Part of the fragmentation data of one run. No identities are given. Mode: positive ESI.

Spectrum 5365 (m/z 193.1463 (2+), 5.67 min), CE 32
#ProductMz|int
72.081|0.25
72.937|0.30
84.960|0.86
116.962|0.30
132.957|0.50
133.017|0.28
160.951|0.27
161.012|1.00
178.963|0.27
179.022|0.39

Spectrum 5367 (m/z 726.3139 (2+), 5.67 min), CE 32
#ProductMz|int
110.071|0.27
129.102|0.25
187.072|0.05
661.275|0.05
673.786|0.07
710.997|0.09
711.328|0.10
711.658|0.05
726.316|1.00
1032.416|0.06

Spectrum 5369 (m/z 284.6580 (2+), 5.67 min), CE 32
#ProductMz|int
86.096|1.00
91.054|0.69
110.071|0.37
130.049|0.18
147.076|0.18
156.077|0.71
188.069|0.93
225.069|0.18
259.075|0.36
455.228|0.23

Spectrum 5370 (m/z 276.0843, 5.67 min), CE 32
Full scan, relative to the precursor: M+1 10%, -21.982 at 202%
#ProductMz|int
91.054|0.25
158.060|0.20
218.871|0.16
230.142|0.25
276.088|1.00

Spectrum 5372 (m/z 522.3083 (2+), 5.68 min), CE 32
#ProductMz|int
84.045|1.00
84.081|0.52
86.097|0.61
101.071|0.58
110.072|0.75
129.102|0.98
136.076|0.36
239.150|0.85
256.177|0.61
369.261|0.58

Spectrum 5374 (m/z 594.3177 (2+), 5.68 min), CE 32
#ProductMz|int
84.044|0.30
86.096|0.33
129.102|0.48
147.076|0.28
203.103|0.90
231.098|1.00
243.141|0.32
360.140|0.57
517.273|0.26
616.340|0.44

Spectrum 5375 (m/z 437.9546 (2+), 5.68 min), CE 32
#ProductMz|int
84.045|0.26
88.039|0.55
110.071|1.00
133.061|0.29
388.524|0.22
416.220|0.25
426.871|0.24
432.551|0.22
526.774|0.24
535.773|0.16

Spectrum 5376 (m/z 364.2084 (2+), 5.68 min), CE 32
#ProductMz|int
72.081|0.10
233.026|0.13
234.020|0.32
274.040|1.00
275.045|0.18
293.061|0.08
306.046|0.10
307.037|0.35
319.036|0.10
342.214|0.25

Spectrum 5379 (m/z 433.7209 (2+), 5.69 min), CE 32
#ProductMz|int
70.065|1.00
112.087|0.65
140.083|0.25
157.109|0.36
201.123|0.25
241.130|0.89
286.151|0.38
287.135|0.57
304.161|0.72
416.178|0.67

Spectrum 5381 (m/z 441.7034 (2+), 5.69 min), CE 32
#ProductMz|int
70.066|0.30
72.081|1.00
84.045|0.27
84.081|0.31
102.055|0.21
110.072|0.30
112.088|0.21
306.145|0.51
415.197|0.25
433.202|0.92

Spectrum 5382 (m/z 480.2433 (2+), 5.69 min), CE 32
#ProductMz|int
72.081|0.47
88.039|0.12
127.087|0.15
141.102|0.20
169.097|0.21
186.124|1.00
214.119|0.30
532.273|0.41
647.298|0.19
746.369|0.35

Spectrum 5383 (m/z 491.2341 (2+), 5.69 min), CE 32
#ProductMz|int
72.081|0.06
186.124|0.10
214.118|0.04
362.191|0.03
426.712|0.11
427.216|0.03
450.196|0.04
482.719|0.05
491.234|1.00
532.274|0.06

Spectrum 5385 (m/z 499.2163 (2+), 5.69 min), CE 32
#ProductMz|int
186.124|0.13
340.158|0.44
340.659|0.13
361.169|0.36
361.669|0.12
370.174|0.11
434.695|0.22
490.212|0.12
490.707|0.14
499.217|1.00

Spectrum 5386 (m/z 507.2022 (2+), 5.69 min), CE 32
#ProductMz|int
72.081|0.84
169.097|0.25
186.124|1.00
214.119|0.35
369.155|0.41
433.202|0.40
433.677|0.42
455.197|0.85
455.697|0.37
507.202|0.81

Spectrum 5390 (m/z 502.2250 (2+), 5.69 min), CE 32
#ProductMz|int
72.081|0.13
87.055|0.14
186.124|0.11
437.704|0.15
475.186|0.10
484.193|0.30
484.694|0.14
493.209|0.17
493.711|0.11
502.226|1.00

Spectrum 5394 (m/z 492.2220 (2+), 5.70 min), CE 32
#ProductMz|int
72.081|0.68
186.124|1.00
214.119|0.36
427.215|0.93
427.716|0.26
451.202|0.23
483.221|0.50
483.717|0.23
532.272|0.28
533.275|0.37

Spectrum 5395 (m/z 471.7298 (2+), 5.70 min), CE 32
#ProductMz|int
72.081|1.00
88.039|0.43
168.113|0.23
169.096|0.21
186.124|0.30
187.107|0.58
428.214|0.43
471.734|0.18
532.273|0.27
647.301|0.18

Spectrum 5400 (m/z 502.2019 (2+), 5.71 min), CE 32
#ProductMz|int
72.081|0.34
87.055|0.38
186.124|0.33
428.697|0.34
437.705|0.49
475.187|0.42
484.192|1.00
484.694|0.37
493.210|0.49
493.712|0.36

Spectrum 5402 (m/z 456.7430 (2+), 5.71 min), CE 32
#ProductMz|int
84.044|0.13
86.096|0.41
110.071|0.56
129.102|0.16
201.123|1.00
229.118|0.18
248.158|0.10
266.161|0.12
456.743|0.38
684.368|0.14

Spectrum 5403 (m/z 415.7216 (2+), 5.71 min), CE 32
#ProductMz|int
72.081|0.53
127.087|0.16
141.102|0.21
169.097|0.21
186.124|1.00
214.119|0.26
274.187|0.17
403.230|0.55
518.258|0.18
617.326|0.33

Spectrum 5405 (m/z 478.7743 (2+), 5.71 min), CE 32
#ProductMz|int
84.081|0.33
102.055|0.06
120.081|0.06
129.102|0.47
130.086|0.12
147.113|0.10
204.134|0.15
240.134|0.07
275.171|0.12
478.774|1.00

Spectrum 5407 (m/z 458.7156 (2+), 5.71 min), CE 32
#ProductMz|int
70.065|0.20
72.081|0.35
86.096|0.47
88.039|0.23
110.072|0.84
111.074|0.21
201.124|1.00
202.126|0.53
203.129|0.27
449.242|0.23

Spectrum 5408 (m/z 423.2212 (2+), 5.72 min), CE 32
#ProductMz|int
70.065|0.07
72.081|1.00
171.149|0.62
186.124|0.10
187.107|0.10
199.144|0.18
239.151|0.06
532.273|0.24
647.300|0.35
648.299|0.08

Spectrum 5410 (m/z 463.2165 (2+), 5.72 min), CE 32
#ProductMz|int
72.081|0.24
152.071|0.13
187.108|0.07
197.092|0.09
251.139|0.22
279.134|0.22
398.695|0.09
463.217|1.00
532.273|0.14
647.301|0.20

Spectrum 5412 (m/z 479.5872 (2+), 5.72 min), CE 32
#ProductMz|int
72.081|0.46
88.039|0.13
127.087|0.14
141.102|0.15
169.098|0.22
186.124|1.00
214.119|0.30
532.276|0.50
647.298|0.25
746.369|0.43

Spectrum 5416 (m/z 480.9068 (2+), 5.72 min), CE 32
#ProductMz|int
72.081|0.49
88.039|0.12
127.086|0.15
141.102|0.21
169.097|0.21
186.124|1.00
214.119|0.27
532.274|0.38
647.298|0.15
746.367|0.30

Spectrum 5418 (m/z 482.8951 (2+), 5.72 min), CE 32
#ProductMz|int
72.081|0.72
127.088|0.19
186.124|1.00
187.128|0.54
188.132|0.20
214.118|0.28
534.281|0.30
535.278|0.28
749.368|0.30
750.385|0.41

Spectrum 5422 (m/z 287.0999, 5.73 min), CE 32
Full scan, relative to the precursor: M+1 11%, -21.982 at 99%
#ProductMz|int
70.065|0.28
112.087|0.45
123.053|0.51
151.049|0.33
190.075|0.32
270.076|1.00

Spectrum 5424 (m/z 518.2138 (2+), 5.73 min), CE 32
#ProductMz|int
84.044|0.23
86.096|0.39
110.071|0.70
156.077|0.48
187.108|0.50
201.124|0.47
274.187|0.41
287.135|0.34
389.214|0.26
403.230|1.00

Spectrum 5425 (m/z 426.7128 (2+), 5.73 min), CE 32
#ProductMz|int
72.081|0.06
186.124|0.10
214.118|0.04
274.187|0.07
362.191|0.15
362.692|0.04
403.229|0.10
426.713|1.00
450.196|0.07
830.433|0.04

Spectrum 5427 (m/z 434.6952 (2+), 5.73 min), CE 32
#ProductMz|int
142.048|0.14
331.644|0.12
340.158|0.44
340.656|0.19
361.169|0.33
361.665|0.16
370.175|0.66
370.675|0.18
426.187|0.11
434.695|1.00

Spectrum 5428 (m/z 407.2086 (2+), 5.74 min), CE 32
#ProductMz|int
72.081|1.00
88.039|0.55
168.113|0.19
187.107|0.46
274.186|0.20
363.693|0.45
364.193|0.15
398.698|0.18
403.230|0.47
518.259|0.25

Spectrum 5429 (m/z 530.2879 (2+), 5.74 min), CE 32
#ProductMz|int
84.044|0.90
86.096|0.66
101.071|0.42
110.072|0.55
129.102|0.71
201.124|0.45
203.102|1.00
231.097|0.95
243.142|0.39
360.139|0.42

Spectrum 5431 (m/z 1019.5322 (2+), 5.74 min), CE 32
#ProductMz|int
187.144|0.44
197.129|0.47
215.139|0.44
803.402|0.39
855.914|1.00
856.411|0.49
966.998|0.54
967.497|0.39
1011.010|0.38
1710.792|0.30

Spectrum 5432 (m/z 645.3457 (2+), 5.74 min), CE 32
#ProductMz|int
101.071|0.19
110.071|1.00
129.102|0.38
156.077|0.30
201.123|0.32
636.341|0.21
640.330|0.16
785.423|0.20
803.397|0.22
803.906|0.19

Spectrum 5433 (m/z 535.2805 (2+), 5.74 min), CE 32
#ProductMz|int
84.045|0.50
84.081|0.48
86.096|1.00
110.072|0.83
129.102|0.58
199.144|0.35
209.129|0.92
584.600|0.75
584.931|0.78
585.261|0.37

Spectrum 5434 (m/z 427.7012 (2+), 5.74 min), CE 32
#ProductMz|int
72.081|0.60
110.071|0.21
186.124|1.00
214.119|0.51
274.187|0.25
362.693|0.84
363.191|0.24
403.228|0.30
404.235|0.29
451.201|0.21

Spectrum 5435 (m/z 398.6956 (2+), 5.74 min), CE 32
#ProductMz|int
72.081|0.30
152.071|0.14
197.092|0.11
251.140|0.19
274.188|0.13
279.135|0.14
334.173|0.25
398.695|1.00
403.231|0.17
518.257|0.16

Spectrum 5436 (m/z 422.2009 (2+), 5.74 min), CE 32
#ProductMz|int
70.029|0.15
70.065|1.00
72.080|0.40
88.040|0.17
186.123|0.52
229.154|0.32
350.234|0.26
400.715|0.14
403.232|0.15
631.340|0.23

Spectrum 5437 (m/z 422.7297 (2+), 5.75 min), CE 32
#ProductMz|int
70.029|0.21
70.065|1.00
72.081|0.68
171.149|0.20
186.123|0.64
214.119|0.20
229.155|0.31
352.246|0.19
532.273|0.22
631.351|0.34

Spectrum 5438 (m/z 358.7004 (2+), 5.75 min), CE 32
#ProductMz|int
72.081|1.00
116.070|0.23
171.150|0.51
199.145|0.10
215.141|0.09
274.187|0.12
336.196|0.11
403.225|0.31
518.258|0.41
519.257|0.10

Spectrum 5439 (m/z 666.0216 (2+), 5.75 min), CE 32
#ProductMz|int
101.071|0.24
110.071|1.00
126.055|0.13
129.102|0.27
185.165|0.20
201.124|0.28
739.396|0.14
764.381|0.19
807.067|0.42
807.410|0.18

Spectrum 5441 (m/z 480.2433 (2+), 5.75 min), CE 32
#ProductMz|int
72.081|0.32
88.039|0.13
127.087|0.13
141.102|0.16
169.097|0.18
186.124|1.00
214.118|0.31
532.275|0.43
647.286|0.17
746.362|0.43

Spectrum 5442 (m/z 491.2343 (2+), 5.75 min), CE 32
#ProductMz|int
72.081|0.12
84.044|0.06
86.096|0.16
110.071|0.17
129.103|0.07
136.076|0.09
186.124|0.08
426.712|0.07
482.744|0.07
491.235|1.00

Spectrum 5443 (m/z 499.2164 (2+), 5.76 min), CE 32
#ProductMz|int
72.081|1.00
84.044|0.44
84.081|0.20
86.096|0.70
101.071|0.16
110.071|0.43
129.102|0.22
130.050|0.17
185.165|0.33
499.212|0.19

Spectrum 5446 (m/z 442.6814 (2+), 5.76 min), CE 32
#ProductMz|int
72.081|1.00
86.096|0.36
101.071|0.38
110.072|0.40
186.125|0.47
212.103|0.33
213.087|0.35
230.115|0.32
390.676|0.87
442.679|0.97

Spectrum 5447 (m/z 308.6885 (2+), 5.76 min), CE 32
#ProductMz|int
72.081|0.12
84.081|0.09
110.071|0.95
218.869|0.10
299.685|0.17
300.184|0.09
304.155|0.10
308.688|1.00
434.295|0.09
479.311|0.30

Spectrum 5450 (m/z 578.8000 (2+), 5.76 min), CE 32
#ProductMz|int
84.045|0.29
84.081|0.26
86.097|0.57
110.071|1.00
129.102|0.34
201.124|0.88
578.799|0.15
695.372|0.46
695.692|0.47
696.023|0.27

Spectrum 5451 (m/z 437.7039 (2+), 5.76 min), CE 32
#ProductMz|int
84.045|0.21
84.082|0.20
86.097|0.22
88.040|0.18
110.072|1.00
129.103|0.16
215.922|0.18
267.104|0.16
373.184|0.26
437.705|0.34

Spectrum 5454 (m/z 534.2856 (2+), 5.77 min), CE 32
#ProductMz|int
84.044|0.40
84.081|0.24
86.096|1.00
101.071|0.19
110.072|0.35
129.102|0.28
185.165|0.15
187.145|0.13
635.805|0.18
636.300|0.32

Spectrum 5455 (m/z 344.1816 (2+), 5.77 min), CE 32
#ProductMz|int
74.060|0.15
84.045|0.06
86.096|0.22
102.056|0.17
120.066|1.00
129.066|0.12
197.129|0.42
225.126|0.05
297.877|0.05
326.173|0.17

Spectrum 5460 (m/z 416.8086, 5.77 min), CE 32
#ProductMz|int
72.081|0.63
141.104|0.27
186.123|1.00
187.129|0.20
403.233|0.47
404.233|0.37

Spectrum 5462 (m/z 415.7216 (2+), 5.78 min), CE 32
#ProductMz|int
72.080|0.53
88.040|0.16
127.087|0.19
169.098|0.23
186.123|1.00
214.116|0.26
403.228|0.59
518.251|0.18
617.323|0.36
618.324|0.14

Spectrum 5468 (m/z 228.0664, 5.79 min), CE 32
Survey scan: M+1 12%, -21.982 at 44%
#ProductMz|int
167.917|0.06
168.926|0.34
183.913|0.48
185.927|0.23
186.937|0.18
201.923|0.18
203.939|0.37
213.922|0.09
213.961|0.07
228.067|1.00

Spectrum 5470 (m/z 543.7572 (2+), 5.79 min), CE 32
#ProductMz|int
84.044|0.70
84.081|0.52
86.097|1.00
101.071|0.37
110.071|0.55
129.102|0.41
130.050|0.36
147.076|0.51
185.164|0.31
234.108|0.39

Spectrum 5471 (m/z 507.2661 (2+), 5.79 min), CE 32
#ProductMz|int
72.081|0.13
86.096|0.42
110.071|0.62
129.102|0.20
201.123|1.00
229.118|0.19
266.161|0.16
344.143|0.11
498.261|0.11
507.268|0.81

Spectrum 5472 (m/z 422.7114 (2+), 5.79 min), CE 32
#ProductMz|int
72.081|0.29
86.096|0.21
131.118|0.06
222.149|0.12
225.124|0.04
242.150|0.14
334.237|0.29
352.248|1.00
400.717|0.07
406.295|0.65

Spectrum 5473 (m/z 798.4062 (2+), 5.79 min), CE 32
#ProductMz|int
110.072|0.78
129.101|0.34
187.143|0.29
197.127|0.36
634.796|1.00
635.302|0.57
781.219|0.76
792.387|0.31
1268.549|0.37
1269.556|0.26

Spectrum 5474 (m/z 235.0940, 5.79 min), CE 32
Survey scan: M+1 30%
#ProductMz|int
220.906|0.05
220.985|0.08
235.093|1.00

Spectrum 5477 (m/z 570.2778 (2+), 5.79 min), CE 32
#ProductMz|int
84.045|1.00
84.081|0.28
86.096|0.89
101.071|0.34
110.071|1.00
129.102|0.38
132.102|0.33
201.124|0.90
243.134|0.24
672.693|0.35

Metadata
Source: Homo sapiens
Mass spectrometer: Thermo Q Exactive HF-X Orbitrap
Clinical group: normal semen quality
Birth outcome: Not-live birth
Material: seminal plasma
Run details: chromatography: Reversed phase; Acquity UPLC HSS T3 C18 (100 x 2.1mm, 1.8um); seminal quality: NSQ
Data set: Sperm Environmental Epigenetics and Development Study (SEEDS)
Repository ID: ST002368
